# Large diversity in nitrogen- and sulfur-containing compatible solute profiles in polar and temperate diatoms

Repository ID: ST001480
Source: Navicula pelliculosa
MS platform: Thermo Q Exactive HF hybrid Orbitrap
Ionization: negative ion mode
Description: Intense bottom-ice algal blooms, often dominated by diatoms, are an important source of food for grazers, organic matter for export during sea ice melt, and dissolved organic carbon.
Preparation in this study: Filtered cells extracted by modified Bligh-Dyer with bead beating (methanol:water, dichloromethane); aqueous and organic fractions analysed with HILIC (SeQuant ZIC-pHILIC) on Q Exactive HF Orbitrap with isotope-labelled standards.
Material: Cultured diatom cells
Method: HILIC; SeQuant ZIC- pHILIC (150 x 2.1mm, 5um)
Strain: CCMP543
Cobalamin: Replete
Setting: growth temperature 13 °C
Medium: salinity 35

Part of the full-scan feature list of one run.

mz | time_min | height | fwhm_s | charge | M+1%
112.003 | 0.08 | 7.2e5 | 3 | - | -
121.027 | 0.08 | 6.8e5 | 3 | - | -
112.998 | 0.08 | 6.1e5 | 20 | - | -
128.034 | 0.08 | 5.7e5 | 3 | - | -
63.991 | 0.08 | 3.0e5 | 5 | - | -
112.014 | 0.08 | 3.0e5 | 5 | - | -
135.043 | 0.08 | 2.4e5 | 5 | - | -
132.923 | 0.08 | 2.4e5 | 7 | - | -
152.034 | 0.08 | 1.9e5 | 5 | - | -
60.983 | 0.10 | 7.1e5 | 6 | - | -
109.999 | 0.10 | 5.3e5 | 3 | - | -
87.044 | 0.10 | 5.3e5 | 46 | - | -
82.960 | 0.10 | 5.1e5 | 3 | - | -
118.932 | 0.10 | 4.1e5 | 3 | - | -
99.008 | 0.10 | 3.8e5 | 4 | - | -
126.904 | 0.10 | 3.4e5 | 5 | - | -
101.023 | 0.10 | 3.2e5 | 5 | - | -
112.985 | 0.10 | 2.8e5 | 5 | - | -
111.008 | 0.10 | 2.6e5 | 5 | - | -
138.019 | 0.10 | 2.5e5 | 4 | - | -
89.023 | 0.10 | 2.2e5 | 9 | - | -
115.039 | 0.10 | 2.2e5 | 11 | - | -
113.023 | 0.10 | 2.1e5 | 6 | - | -
123.008 | 0.10 | 1.9e5 | 5 | - | -
129.018 | 0.10 | 1.6e5 | 6 | - | -
98.955 | 0.10 | 1.5e5 | 5 | - | -
103.039 | 0.10 | 1.5e5 | 5 | - | -
95.013 | 0.10 | 1.1e5 | 6 | - | -
127.039 | 0.10 | 1.0e5 | 5 | - | -
139.003 | 0.10 | 1.0e5 | 5 | - | -
127.003 | 0.10 | 9.6e4 | 8 | - | -
125.024 | 0.10 | 9.2e4 | 8 | - | -
112.987 | 0.10 | 8.3e4 | 5 | - | -
129.055 | 0.15 | 1.2e5 | 6 | - | -
284.268 | 0.16 | 4.3e5 | 156 | - | -
60.957 | 0.16 | 2.3e5 | 6 | - | -
227.202 | 0.16 | 1.3e5 | 11 | - | -
297.153 | 0.16 | 1.3e5 | 30 | - | -
116.958 | 0.16 | 1.2e5 | 17 | - | -
120.056 | 0.18 | 4.5e5 | 6 | - | -
131.035 | 0.18 | 4.5e5 | 4 | - | -
146.965 | 0.18 | 4.3e5 | 6 | - | -
130.040 | 0.18 | 3.7e5 | 17 | - | -
117.091 | 0.19 | 1.0e5 | 12 | - | -
82.040 | 0.21 | 4.8e5 | 6 | - | -
145.051 | 0.21 | 4.6e5 | 6 | - | -
186.078 | 0.21 | 2.1e5 | 8 | - | -
115.075 | 0.22 | 1.9e5 | 76 | - | -
60.869 | 0.24 | 5.6e5 | 8 | - | -
61.027 | 0.24 | 3.0e5 | 21 | - | -
154.087 | 0.24 | 1.6e5 | 29 | - | -
164.035 | 0.24 | 1.5e5 | 7 | - | -
61.004 | 0.25 | 2.2e5 | 21 | - | -
122.967 | 0.25 | 1.4e5 | 26 | - | -
61.017 | 0.27 | 2.7e5 | 11 | - | -
256.847 | 0.27 | 1.3e5 | 52 | - | -
227.600 | 0.29 | 2.0e5 | 7 | - | -
192.911 | 0.29 | 1.0e5 | 8 | - | -
205.159 | 0.30 | 6.7e5 | 502 | - | -
233.155 | 0.30 | 1.5e5 | 6 | - | -
61.002 | 0.32 | 6.6e5 | 4 | - | -
60.869 | 0.32 | 5.4e5 | 4 | - | -
210.059 | 0.32 | 4.4e5 | 9 | - | -
60.957 | 0.32 | 3.2e5 | 12 | - | -
80.011 | 0.32 | 1.6e5 | 22 | - | -
283.630 | 0.32 | 1.2e5 | 10 | - | -
100.003 | 0.32 | 1.2e5 | 8 | - | -
227.597 | 0.33 | 2.3e5 | 4 | - | -
60.979 | 0.33 | 2.0e5 | 14 | - | -
100.985 | 0.35 | 2.8e5 | 18 | - | -
91.021 | 0.35 | 1.9e5 | 72 | - | -
61.010 | 0.35 | 1.6e5 | 15 | - | -
206.163 | 0.37 | 1.6e5 | 9 | - | -
89.023 | 0.37 | 1.2e5 | 29 | - | -
201.906 | 0.37 | 1.1e5 | 10 | - | -
92.049 | 0.38 | 2.2e5 | 22 | - | -
101.060 | 0.38 | 2.1e5 | 64 | - | -
188.939 | 0.38 | 1.3e5 | 41 | - | -
214.081 | 0.40 | 2.8e5 | 8 | - | -
172.957 | 0.40 | 8.5e4 | 7 | - | -
138.910 | 0.43 | 3.1e5 | 50 | - | -
60.978 | 0.44 | 2.5e5 | 22 | - | -
227.592 | 0.46 | 2.1e5 | 10 | - | -
244.875 | 0.46 | 1.2e5 | 13 | - | -
91.029 | 0.47 | 7.0e5 | 6 | - | -
65.013 | 0.47 | 6.0e5 | 7 | - | -
132.056 | 0.47 | 5.4e5 | 6 | - | -
92.024 | 0.47 | 4.0e5 | 7 | - | -
111.055 | 0.47 | 2.8e5 | 8 | - | -
163.062 | 0.47 | 2.2e5 | 11 | - | -
171.067 | 0.47 | 1.9e5 | 4 | - | -
138.066 | 0.47 | 1.8e5 | 9 | - | -
74.024 | 0.47 | 1.6e5 | 16 | - | -
107.024 | 0.47 | 1.3e5 | 11 | - | -
90.970 | 0.47 | 1.3e5 | 8 | - | -
228.932 | 0.47 | 9.2e4 | 8 | - | -
82.040 | 0.49 | 6.1e5 | 6 | - | -
145.051 | 0.49 | 3.5e5 | 6 | - | -
133.051 | 0.49 | 2.1e5 | 5 | - | -
110.035 | 0.49 | 1.8e5 | 5 | - | -
159.067 | 0.49 | 1.7e5 | 9 | - | -
118.040 | 0.49 | 1.6e5 | 18 | - | -
96.056 | 0.49 | 1.5e5 | 9 | - | -
135.944 | 0.51 | 4.2e5 | 5 | - | -
117.091 | 0.51 | 1.0e5 | 8 | - | -
65.997 | 0.52 | 2.5e5 | 8 | - | -
164.035 | 0.54 | 1.8e5 | 45 | - | -
239.140 | 0.54 | 9.9e4 | 14 | - | -
88.987 | 0.55 | 1.1e5 | 10 | - | -
227.587 | 0.57 | 2.1e5 | 14 | - | -
80.011 | 0.57 | 1.3e5 | 21 | - | -
138.019 | 0.59 | 1.6e5 | 25 | - | -
61.115 | 0.60 | 7.1e5 | 36 | - | -
148.952 | 0.60 | 1.5e5 | 71 | - | -
136.051 | 0.60 | 1.4e5 | 5 | - | -
60.869 | 0.62 | 6.5e5 | 13 | - | -
61.005 | 0.62 | 3.6e5 | 11 | - | -
61.002 | 0.63 | 5.7e5 | 6 | - | -
244.875 | 0.65 | 1.6e5 | 10 | - | -
60.973 | 0.66 | 1.9e5 | 30 | - | -
64.000 | 0.66 | 1.2e5 | 7 | - | -
162.960 | 0.69 | 9.8e4 | 5 | - | -
235.122 | 0.71 | 8.6e4 | 9 | - | -
60.869 | 0.72 | 7.2e5 | 7 | - | -
195.905 | 0.72 | 3.4e5 | 73 | - | -
272.884 | 0.72 | 2.1e5 | 36 | - | -
60.967 | 0.72 | 1.7e5 | 7 | - | -
109.941 | 0.72 | 1.1e5 | 7 | - | -
135.944 | 0.74 | 4.1e5 | 46 | - | -
178.902 | 0.74 | 1.7e5 | 34 | - | -
167.057 | 0.74 | 1.1e5 | 6 | - | -
148.051 | 0.76 | 2.8e5 | 24 | - | -
157.051 | 0.76 | 2.7e5 | 13 | - | -
90.970 | 0.76 | 1.5e5 | 58 | - | -
206.163 | 0.76 | 1.3e5 | 34 | - | -
60.957 | 0.79 | 3.0e5 | 20 | - | -
134.035 | 0.79 | 2.7e5 | 8 | - | -
227.580 | 0.80 | 1.9e5 | 17 | - | -
82.040 | 0.82 | 6.3e5 | 12 | - | -
136.051 | 0.82 | 4.3e5 | 5 | - | -
107.043 | 0.82 | 3.1e5 | 8 | - | -
226.054 | 0.82 | 2.4e5 | 95 | - | -
124.051 | 0.82 | 2.0e5 | 24 | - | -
147.067 | 0.82 | 1.8e5 | 12 | - | -
95.024 | 0.82 | 1.6e5 | 6 | - | -
192.911 | 0.86 | 1.5e5 | 41 | - | -
277.145 | 0.86 | 1.4e5 | 13 | - | -
196.903 | 0.88 | 8.9e4 | 5 | - | -
60.967 | 0.89 | 2.2e5 | 15 | - | -
107.024 | 0.89 | 1.9e5 | 34 | - | -
61.017 | 0.91 | 2.3e5 | 19 | - | -
114.019 | 0.91 | 1.9e5 | 20 | - | -
154.087 | 0.91 | 1.6e5 | 46 | - | -
239.140 | 0.91 | 8.4e4 | 11 | - | -
101.023 | 0.93 | 1.0e5 | 8 | - | -
60.869 | 0.94 | 6.5e5 | 7 | - | -
120.056 | 0.94 | 5.9e5 | 5 | - | -
145.051 | 0.94 | 4.7e5 | 15 | - | -
123.055 | 0.94 | 4.4e5 | 9 | - | -
92.024 | 0.94 | 4.4e5 | 18 | - | -
105.045 | 0.94 | 4.4e5 | 18 | - | -
133.051 | 0.94 | 3.7e5 | 6 | - | -
122.035 | 0.94 | 2.6e5 | 12 | - | -
163.062 | 0.94 | 2.6e5 | 13 | - | -
81.045 | 0.94 | 2.6e5 | 23 | - | -
61.115 | 0.96 | 6.9e5 | 15 | - | -
227.575 | 0.97 | 2.0e5 | 18 | - | -
283.637 | 0.97 | 1.1e5 | 17 | - | -
265.148 | 0.97 | 8.3e4 | 8 | - | -
339.904 | 0.99 | 2.8e5 | 80 | - | -
110.035 | 1.02 | 1.2e5 | 9 | - | -
61.115 | 1.03 | 6.9e5 | 5 | - | -
60.979 | 1.03 | 3.4e5 | 22 | - | -
61.006 | 1.03 | 2.5e5 | 6 | - | -
65.997 | 1.05 | 1.8e5 | 6 | - | -
132.056 | 1.06 | 5.9e5 | 9 | - | -
121.051 | 1.06 | 3.4e5 | 9 | - | -
130.040 | 1.06 | 3.4e5 | 8 | - | -
68.013 | 1.06 | 2.7e5 | 9 | - | -
150.066 | 1.06 | 2.4e5 | 24 | - | -
137.940 | 1.06 | 1.9e5 | 15 | - | -
95.024 | 1.06 | 1.4e5 | 7 | - | -
175.062 | 1.06 | 1.3e5 | 8 | - | -
109.941 | 1.08 | 8.5e4 | 6 | - | -
214.081 | 1.10 | 2.9e5 | 14 | - | -
157.051 | 1.10 | 2.1e5 | 7 | - | -
147.067 | 1.10 | 2.1e5 | 6 | - | -
96.056 | 1.10 | 1.6e5 | 7 | - | -
89.023 | 1.10 | 1.1e5 | 11 | - | -
138.019 | 1.11 | 1.1e5 | 18 | - | -
227.569 | 1.14 | 1.9e5 | 8 | - | -
88.003 | 1.14 | 1.5e5 | 34 | - | -
101.023 | 1.14 | 9.4e4 | 9 | - | -
64.000 | 1.16 | 1.6e5 | 36 | - | -
60.869 | 1.17 | 6.5e5 | 16 | - | -
60.957 | 1.19 | 3.4e5 | 33 | - | -
61.027 | 1.19 | 2.9e5 | 32 | - | -
196.903 | 1.20 | 1.0e5 | 6 | - | -
61.027 | 1.22 | 2.9e5 | 12 | - | -
60.974 | 1.22 | 1.5e5 | 14 | - | -
72.992 | 1.22 | 1.3e5 | 16 | - | -
239.140 | 1.22 | 1.3e5 | 27 | - | -
134.035 | 1.23 | 2.3e5 | 13 | - | -
293.177 | 1.23 | 1.2e5 | 6 | - | -
96.984 | 1.23 | 1.0e5 | 8 | - | -
132.056 | 1.27 | 6.6e5 | 6 | - | -
82.040 | 1.27 | 5.1e5 | 5 | - | -
110.035 | 1.27 | 2.7e5 | 6 | - | -
297.153 | 1.27 | 1.4e5 | 35 | - | -
227.564 | 1.28 | 2.2e5 | 15 | - | -
80.011 | 1.30 | 1.4e5 | 5 | - | -
219.175 | 1.33 | 1.1e5 | 6 | - | -
61.115 | 1.34 | 7.3e5 | 30 | - | -
60.869 | 1.34 | 6.8e5 | 7 | - | -
87.008 | 1.34 | 1.1e5 | 36 | - | -
157.012 | 1.34 | 8.5e4 | 4 | - | -
196.903 | 1.36 | 8.5e4 | 8 | - | -
65.013 | 1.37 | 4.0e5 | 23 | - | -
81.045 | 1.37 | 2.5e5 | 18 | - | -
65.997 | 1.37 | 2.0e5 | 10 | - | -
89.023 | 1.37 | 9.8e4 | 6 | - | -
60.869 | 1.39 | 6.2e5 | 18 | - | -
206.163 | 1.39 | 1.3e5 | 14 | - | -
68.013 | 1.40 | 2.9e5 | 17 | - | -
163.062 | 1.40 | 1.9e5 | 6 | - | -
61.009 | 1.40 | 1.4e5 | 8 | - | -
61.017 | 1.44 | 2.2e5 | 8 | - | -
60.967 | 1.44 | 1.4e5 | 9 | - | -
80.011 | 1.44 | 1.1e5 | 6 | - | -
192.911 | 1.45 | 1.4e5 | 11 | - | -
227.559 | 1.53 | 1.9e5 | 23 | - | -
154.947 | 1.56 | 1.3e5 | 29 | - | -
122.967 | 1.61 | 9.0e4 | 16 | - | -
61.017 | 1.64 | 3.2e5 | 8 | - | -
133.051 | 1.64 | 1.4e5 | 7 | - | -
337.907 | 1.65 | 6.6e5 | 129 | - | -
148.952 | 1.65 | 2.1e5 | 10 | - | -
61.027 | 1.67 | 3.0e5 | 13 | - | -
317.140 | 1.68 | 1.8e5 | 6 | - | -
206.163 | 1.68 | 1.4e5 | 19 | - | -
60.869 | 1.70 | 5.4e5 | 17 | - | -
114.019 | 1.70 | 1.6e5 | 11 | - | -
311.169 | 1.71 | 3.3e5 | 37 | - | -
117.091 | 1.71 | 1.0e5 | 14 | - | -
61.004 | 1.73 | 3.0e5 | 11 | - | -
60.979 | 1.73 | 2.3e5 | 16 | - | -
297.153 | 1.73 | 1.9e5 | 29 | - | -
60.967 | 1.74 | 1.4e5 | 5 | - | -
124.051 | 1.76 | 7.9e4 | 7 | - | -
111.055 | 1.78 | 1.2e5 | 5 | - | -
239.140 | 1.78 | 1.0e5 | 14 | - | -
277.144 | 1.78 | 9.4e4 | 11 | - | -
134.035 | 1.79 | 1.9e5 | 18 | - | -
227.555 | 1.79 | 1.8e5 | 25 | - | -
219.175 | 1.79 | 1.4e5 | 7 | - | -
118.040 | 1.79 | 1.2e5 | 5 | - | -
253.145 | 1.81 | 1.6e5 | 6 | - | -
122.967 | 1.82 | 1.3e5 | 10 | - | -
89.023 | 1.82 | 1.0e5 | 16 | - | -
216.853 | 1.82 | 7.6e4 | 6 | - | -
211.134 | 1.84 | 1.2e5 | 6 | - | -
249.186 | 1.85 | 2.1e5 | 5 | - | -
227.201 | 1.85 | 1.6e5 | 104 | - | -
293.176 | 1.88 | 6.8e5 | 11 | 1 | 17
131.060 | 1.88 | 4.5e5 | 8 | - | -
347.187 | 1.88 | 2.4e5 | 17 | - | -
251.050 | 1.90 | 4.5e5 | 7 | - | -
333.208 | 1.90 | 4.1e5 | 6 | - | -
61.027 | 1.90 | 3.7e5 | 12 | - | -
197.154 | 1.92 | 1.3e5 | 5 | - | -
60.978 | 1.93 | 2.2e5 | 17 | - | -
281.176 | 1.93 | 1.6e5 | 5 | - | -
68.013 | 1.95 | 7.2e5 | 7 | - | -
136.051 | 1.95 | 6.8e5 | 7 | - | -
105.045 | 1.95 | 6.5e5 | 7 | - | -
82.029 | 1.95 | 6.4e5 | 4 | - | -
81.045 | 1.95 | 6.3e5 | 6 | - | -
185.154 | 1.95 | 6.3e5 | 9 | - | -
163.062 | 1.95 | 6.1e5 | 6 | - | -
120.056 | 1.95 | 6.1e5 | 8 | - | -
130.040 | 1.95 | 5.7e5 | 7 | - | -
131.035 | 1.95 | 5.5e5 | 6 | - | -
148.051 | 1.95 | 5.2e5 | 7 | - | -
150.066 | 1.95 | 5.2e5 | 6 | - | -
147.067 | 1.95 | 5.2e5 | 5 | - | -
121.051 | 1.95 | 5.1e5 | 9 | - | -
123.055 | 1.95 | 4.9e5 | 6 | - | -
133.051 | 1.95 | 4.6e5 | 9 | - | -
111.055 | 1.95 | 4.6e5 | 5 | - | -
107.024 | 1.95 | 4.6e5 | 6 | - | -
186.078 | 1.95 | 4.6e5 | 6 | - | -
171.067 | 1.95 | 4.5e5 | 9 | - | -
124.051 | 1.95 | 4.5e5 | 6 | - | -
65.997 | 1.95 | 4.5e5 | 7 | - | -
138.066 | 1.95 | 4.3e5 | 5 | - | -
157.051 | 1.95 | 4.3e5 | 6 | - | -
118.040 | 1.95 | 4.3e5 | 6 | - | -
159.067 | 1.95 | 3.7e5 | 9 | - | -
96.056 | 1.95 | 3.6e5 | 6 | - | -
99.019 | 1.95 | 3.6e5 | 9 | - | -
93.008 | 1.95 | 3.5e5 | 6 | - | -
95.024 | 1.95 | 3.2e5 | 6 | - | -
175.062 | 1.95 | 3.2e5 | 6 | - | -
108.056 | 1.95 | 2.7e5 | 6 | - | -
198.078 | 1.95 | 2.5e5 | 6 | - | -
173.082 | 1.95 | 2.2e5 | 7 | - | -
189.078 | 1.95 | 2.0e5 | 6 | - | -
349.202 | 1.96 | 5.1e5 | 10 | 1 | 28
187.134 | 1.96 | 1.4e5 | 5 | - | -
253.145 | 1.99 | 3.3e5 | 8 | - | -
211.134 | 1.99 | 2.1e5 | 8 | - | -
209.154 | 1.99 | 1.9e5 | 6 | - | -
311.187 | 1.99 | 1.4e5 | 6 | - | -
173.118 | 2.01 | 3.4e5 | 5 | - | -
188.939 | 2.01 | 1.5e5 | 42 | - | -
87.008 | 2.01 | 9.0e4 | 8 | - | -
363.182 | 2.02 | 1.2e5 | 8 | - | -
148.952 | 2.02 | 1.1e5 | 10 | - | -
380.075 | 2.04 | 4.2e5 | 7 | - | -
283.192 | 2.04 | 1.9e5 | 4 | - | -
221.082 | 2.04 | 1.2e5 | 5 | - | -
297.153 | 2.05 | 1.6e5 | 26 | - | -
213.149 | 2.05 | 1.3e5 | 12 | - | -
60.947 | 2.07 | 4.1e5 | 17 | - | -
60.957 | 2.07 | 3.3e5 | 75 | - | -
122.035 | 2.07 | 1.5e5 | 13 | - | -
155.107 | 2.07 | 1.3e5 | 6 | - | -
61.036 | 2.08 | 3.7e5 | 29 | - | -
365.197 | 2.08 | 3.5e5 | 24 | - | -
60.979 | 2.08 | 2.7e5 | 18 | - | -
227.551 | 2.08 | 2.0e5 | 19 | - | -
60.967 | 2.08 | 1.7e5 | 9 | - | -
123.901 | 2.08 | 1.3e5 | 10 | - | -
169.086 | 2.10 | 2.1e5 | 10 | - | -
165.040 | 2.12 | 5.7e5 | 6 | - | -
125.096 | 2.12 | 1.2e5 | 13 | - | -
277.145 | 2.12 | 8.8e4 | 5 | - | -
159.102 | 2.13 | 2.2e5 | 5 | - | -
207.102 | 2.13 | 1.8e5 | 6 | - | -
239.140 | 2.15 | 1.2e5 | 15 | - | -
199.134 | 2.15 | 1.2e5 | 7 | - | -
187.097 | 2.15 | 9.7e4 | 10 | - | -
112.984 | 2.16 | 2.7e5 | 16 | - | -
141.091 | 2.16 | 2.0e5 | 14 | - | -
147.067 | 2.16 | 1.8e5 | 11 | - | -
186.078 | 2.16 | 1.6e5 | 9 | - | -
117.018 | 2.16 | 1.4e5 | 25 | - | -
60.869 | 2.18 | 6.1e5 | 12 | - | -
185.027 | 2.18 | 2.3e5 | 8 | - | -
89.042 | 2.18 | 1.5e5 | 13 | - | -
171.102 | 2.19 | 2.8e5 | 21 | - | -
65.997 | 2.19 | 2.6e5 | 5 | - | -
114.019 | 2.19 | 2.4e5 | 26 | - | -
110.035 | 2.19 | 1.9e5 | 8 | - | -
309.208 | 2.19 | 1.8e5 | 7 | - | -
124.051 | 2.19 | 1.6e5 | 16 | - | -
177.078 | 2.19 | 1.5e5 | 9 | - | -
105.045 | 2.21 | 3.5e5 | 5 | - | -
120.056 | 2.21 | 3.4e5 | 6 | - | -
214.081 | 2.21 | 2.8e5 | 17 | - | -
280.123 | 2.21 | 2.4e5 | 5 | - | -
171.067 | 2.21 | 2.2e5 | 6 | - | -
131.035 | 2.21 | 1.9e5 | 11 | - | -
157.051 | 2.21 | 1.5e5 | 5 | - | -
61.010 | 2.21 | 1.3e5 | 10 | - | -
227.547 | 2.22 | 2.0e5 | 16 | - | -
122.967 | 2.22 | 1.0e5 | 24 | - | -
162.025 | 2.24 | 4.4e5 | 12 | - | -
223.134 | 2.24 | 1.8e5 | 5 | - | -
88.003 | 2.24 | 1.3e5 | 34 | - | -
251.129 | 2.24 | 1.2e5 | 11 | - | -
148.952 | 2.25 | 1.7e5 | 13 | - | -
213.113 | 2.25 | 1.6e5 | 6 | - | -
215.165 | 2.25 | 1.5e5 | 12 | - | -
72.992 | 2.25 | 1.2e5 | 18 | - | -
185.118 | 2.27 | 1.4e5 | 11 | - | -
61.027 | 2.28 | 3.5e5 | 21 | - | -
155.107 | 2.28 | 1.2e5 | 7 | - | -
87.008 | 2.28 | 1.2e5 | 11 | - | -
145.086 | 2.30 | 2.2e5 | 6 | - | -
102.055 | 2.30 | 1.8e5 | 65 | - | -
71.013 | 2.30 | 1.6e5 | 29 | - | -
112.998 | 2.31 | 1.8e5 | 90 | - | -
205.060 | 2.31 | 1.1e5 | 7 | - | -
160.084 | 2.33 | 1.9e5 | 8 | - | -
247.055 | 2.33 | 9.1e4 | 4 | - | -
283.637 | 2.33 | 8.7e4 | 8 | - | -
60.869 | 2.34 | 5.8e5 | 15 | - | -
64.000 | 2.34 | 1.2e5 | 7 | - | -
146.965 | 2.34 | 1.0e5 | 10 | - | -
201.149 | 2.36 | 3.7e5 | 8 | - | -
261.071 | 2.36 | 1.2e5 | 16 | - | -
171.012 | 2.37 | 6.2e5 | 15 | - | -
129.055 | 2.37 | 2.5e5 | 15 | - | -
173.118 | 2.37 | 1.7e5 | 9 | - | -
242.176 | 2.40 | 4.6e5 | 6 | - | -
145.122 | 2.40 | 2.4e5 | 10 | - | -
138.019 | 2.40 | 2.2e5 | 10 | - | -
169.098 | 2.40 | 8.8e4 | 5 | - | -
206.163 | 2.40 | 8.2e4 | 8 | - | -
